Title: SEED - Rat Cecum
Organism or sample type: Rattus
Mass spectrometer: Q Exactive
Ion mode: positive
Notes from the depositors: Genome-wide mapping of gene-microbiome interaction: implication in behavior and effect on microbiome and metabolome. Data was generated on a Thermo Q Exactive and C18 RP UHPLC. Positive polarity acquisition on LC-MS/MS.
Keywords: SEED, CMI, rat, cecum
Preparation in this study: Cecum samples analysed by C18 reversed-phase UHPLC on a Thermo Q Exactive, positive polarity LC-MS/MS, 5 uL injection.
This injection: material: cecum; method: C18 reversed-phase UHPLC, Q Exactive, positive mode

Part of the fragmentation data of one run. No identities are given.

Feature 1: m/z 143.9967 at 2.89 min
+++ (> 50 %):
84.9597	120.0234	122.0190
++ (15–50 %):
97.0075	102.9700	121.9659
+ (≤ 15 %):
56.9653	60.9580	60.9869	62.9294	78.9970	102.0131	103.9554	104.0084	117.0336	120.9644	120.9806	121.0266

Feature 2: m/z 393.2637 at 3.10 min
+++ (> 50 %):
393.2636
+ (≤ 15 %):
57.9137	81.0700	82.9423	86.0967	107.0854	133.1006	145.1000	166.9952	309.2205	311.2374	337.2762

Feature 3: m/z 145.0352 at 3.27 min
+++ (> 50 %):
122.0191
++ (15–50 %):
121.9660
+ (≤ 15 %):
62.9295	78.9971	84.9596	97.0075	103.9556	104.0087	115.0543	117.0698	143.0730	145.0350

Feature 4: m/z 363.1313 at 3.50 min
+++ (> 50 %):
198.0520	363.1309
+ (≤ 15 %):
188.0682	239.0519	294.1126

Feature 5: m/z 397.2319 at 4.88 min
+++ (> 50 %):
397.2320
++ (15–50 %):
62.9820
+ (≤ 15 %):
67.9770	141.1620	288.0919

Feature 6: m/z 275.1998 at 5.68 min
+++ (> 50 %):
275.1989
+ (≤ 15 %):
70.0654	88.0754	90.0415	93.8691	105.1408	121.1006	161.1319	178.8327	201.9867	257.1918

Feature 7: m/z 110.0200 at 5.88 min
+++ (> 50 %):
87.0040
+ (≤ 15 %):
67.0548	72.9375	77.9988	86.0068	88.0044	90.9479	93.0447	96.0092

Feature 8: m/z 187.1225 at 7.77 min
+++ (> 50 %):
187.1228
++ (15–50 %):
88.0214
+ (≤ 15 %):
58.8925	122.9643	145.9808

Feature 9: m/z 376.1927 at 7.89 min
+++ (> 50 %):
335.1658
++ (15–50 %):
333.1506
+ (≤ 15 %):
69.8947	72.9373	255.0659	331.1349	334.1650	336.1688	353.1768	376.1908

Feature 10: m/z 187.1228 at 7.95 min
+++ (> 50 %):
187.1224
++ (15–50 %):
88.0215
+ (≤ 15 %):
122.9644

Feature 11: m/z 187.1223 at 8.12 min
+++ (> 50 %):
187.1223
++ (15–50 %):
88.0212	122.9643

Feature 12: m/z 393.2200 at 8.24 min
+++ (> 50 %):
329.1767
++ (15–50 %):
309.1496	311.1667	347.1877
+ (≤ 15 %):
100.0213	186.0539	208.0595	218.9582	299.9709	307.2734	324.7327	327.1609	330.1787
